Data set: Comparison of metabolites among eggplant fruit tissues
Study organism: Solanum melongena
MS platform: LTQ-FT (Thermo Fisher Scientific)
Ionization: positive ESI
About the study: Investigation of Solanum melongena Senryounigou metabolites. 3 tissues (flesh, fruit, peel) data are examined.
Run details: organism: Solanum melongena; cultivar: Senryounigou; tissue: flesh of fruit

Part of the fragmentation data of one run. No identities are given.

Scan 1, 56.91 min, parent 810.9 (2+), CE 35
308.3 3
456.4 2
538.5 2
666.1 16
667.1 2
680.0 62
681.1 12
682.1 3
722.4 10
723.2 9
727.7 9
736.6 100
737.6 16
780.4 2
787.9 8
788.6 12
793.2 7
793.9 5
994.5 5
1065.5 8
1066.6 4
1164.6 18
1165.6 14
1166.5 4
1221.6 9
1222.7 6
1223.7 3

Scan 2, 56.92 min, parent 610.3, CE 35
174.2 3
195.1 18
196.2 2
236.2 10
336.3 3
348.3 2
365.3 11
366.3 5
368.2 12
369.3 4
380.2 2
395.4 3
396.6 11
397.3 93
398.3 26
399.4 4
413.4 2
434.3 4
436.2 16
437.2 3
448.2 100
449.3 23
450.3 4
577.3 26
578.3 9
591.4 3
592.4 4

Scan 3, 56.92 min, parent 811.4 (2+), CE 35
308.2 3
421.4 2
439.4 3
456.4 2
666.1 14
667.0 4
680.1 63
681.2 15
722.7 18
723.6 3
727.8 8
728.5 3
736.7 100
737.6 23
788.0 17
788.9 3
793.3 7
794.1 5
994.6 4
995.6 4
1065.5 12
1066.5 6
1164.6 18
1165.6 14
1166.7 5
1221.6 8
1222.7 6
1223.6 4

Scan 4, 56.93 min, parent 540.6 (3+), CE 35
456.3 2
482.0 2
491.2 5
491.8 7
498.0 6
509.8 10
525.7 3
626.4 3
680.2 7
680.9 2
736.7 100
737.6 19

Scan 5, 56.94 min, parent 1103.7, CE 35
339.2 6
438.4 4
485.4 19
486.3 14
487.3 4
504.5 5
598.5 4
607.3 12
608.4 5
632.5 12
647.3 24
648.3 12
665.3 100
666.3 46
667.4 9
745.5 3
834.1 7
874.6 5
875.5 4
892.4 18
893.5 9
970.5 4
1043.5 40
1044.5 26
1045.5 6
1083.6 27
1084.6 8
1085.6 4

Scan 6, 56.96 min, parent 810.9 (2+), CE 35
308.3 3
538.4 4
666.1 19
667.0 5
672.2 3
680.1 64
681.0 13
713.8 3
722.7 17
723.5 3
727.7 6
728.6 3
736.6 100
737.7 24
788.2 23
789.0 5
793.2 8
794.2 4
994.6 5
995.6 3
1065.5 9
1066.6 5
1164.6 21
1165.7 12
1166.7 5
1221.6 11
1222.7 7
1223.7 3

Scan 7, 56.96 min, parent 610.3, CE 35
174.1 3
192.3 3
195.2 13
224.3 4
236.2 8
348.3 3
365.3 13
366.3 5
368.2 9
395.4 4
397.3 94
398.3 28
399.3 5
434.3 4
436.2 14
437.3 4
448.3 100
449.3 24
577.3 25
578.4 9
592.5 3

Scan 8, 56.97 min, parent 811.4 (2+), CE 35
308.4 3
456.4 2
538.4 2
666.1 17
667.1 6
680.1 64
681.1 12
722.7 15
723.6 2
727.7 5
728.5 3
736.7 100
737.5 17
738.1 5
787.9 10
788.6 10
793.2 7
794.1 4
994.5 5
1065.5 9
1066.5 6
1067.7 2
1164.6 17
1165.6 12
1166.6 4
1221.7 9
1222.7 5

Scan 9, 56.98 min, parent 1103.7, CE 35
339.3 8
372.3 4
485.2 12
486.4 16
487.2 4
514.3 3
537.4 3
607.3 13
608.6 4
632.5 10
647.4 32
648.4 12
665.3 100
666.3 53
667.4 9
745.2 7
834.4 5
835.5 5
891.5 4
892.4 15
893.6 7
970.6 3
1043.5 37
1044.5 25
1045.7 5
1083.7 24
1084.7 20
1085.7 5

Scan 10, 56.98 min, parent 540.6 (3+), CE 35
456.2 2
482.3 6
491.4 22
492.3 3
498.0 10
509.9 12
525.8 6
526.4 3
626.4 3
680.1 9
681.2 2
728.1 4
736.4 100
737.1 85
738.1 4

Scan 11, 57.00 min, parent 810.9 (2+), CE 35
308.3 3
538.3 3
666.2 19
666.9 3
671.3 2
680.1 64
681.0 10
681.7 3
722.7 16
723.7 4
727.8 3
736.6 100
737.5 19
738.5 2
788.2 18
788.9 6
793.2 9
794.2 4
994.5 3
995.6 2
1065.6 9
1066.6 6
1164.6 19
1165.6 12
1166.6 4
1221.5 8
1222.7 7
1223.7 3

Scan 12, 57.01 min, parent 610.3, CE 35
174.1 3
192.1 2
195.2 20
201.3 2
236.2 11
337.4 2
365.2 13
366.3 5
368.3 10
369.4 2
381.2 3
396.4 4
397.3 100
398.3 25
399.4 3
434.2 3
436.2 14
437.3 3
448.3 92
449.2 22
450.3 3
577.3 26
578.3 7
592.4 4

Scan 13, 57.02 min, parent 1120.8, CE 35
485.5 3
486.5 2
535.4 2
571.5 5
633.0 2
648.4 13
649.4 2
665.4 23
666.5 54
767.3 2
835.2 3
859.3 2
860.6 4
877.6 3
892.3 7
893.6 4
988.7 4
1011.1 3
1044.4 49
1045.0 3
1075.3 4
1084.3 15
1093.8 3
1101.6 28
1102.6 100
1103.7 7

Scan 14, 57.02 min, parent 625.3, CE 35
193.3 2
195.2 8
246.1 2
320.2 3
322.3 2
353.2 2
354.4 3
381.4 5
382.4 4
395.4 21
396.3 7
411.4 7
413.2 67
414.3 16
436.1 3
448.2 2
450.3 2
521.4 2
593.3 10
594.3 7
607.3 100
608.4 38
609.2 4

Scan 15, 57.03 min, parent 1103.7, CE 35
339.2 8
391.3 5
485.4 10
486.3 14
504.3 5
536.2 6
607.4 10
608.4 4
632.2 6
647.3 22
648.4 9
665.3 100
666.4 41
667.4 6
745.3 4
746.4 5
834.4 4
859.5 7
891.8 11
892.5 14
893.5 6
970.6 4
1043.4 30
1044.5 22
1045.5 7
1083.6 27
1084.7 15
1085.6 5
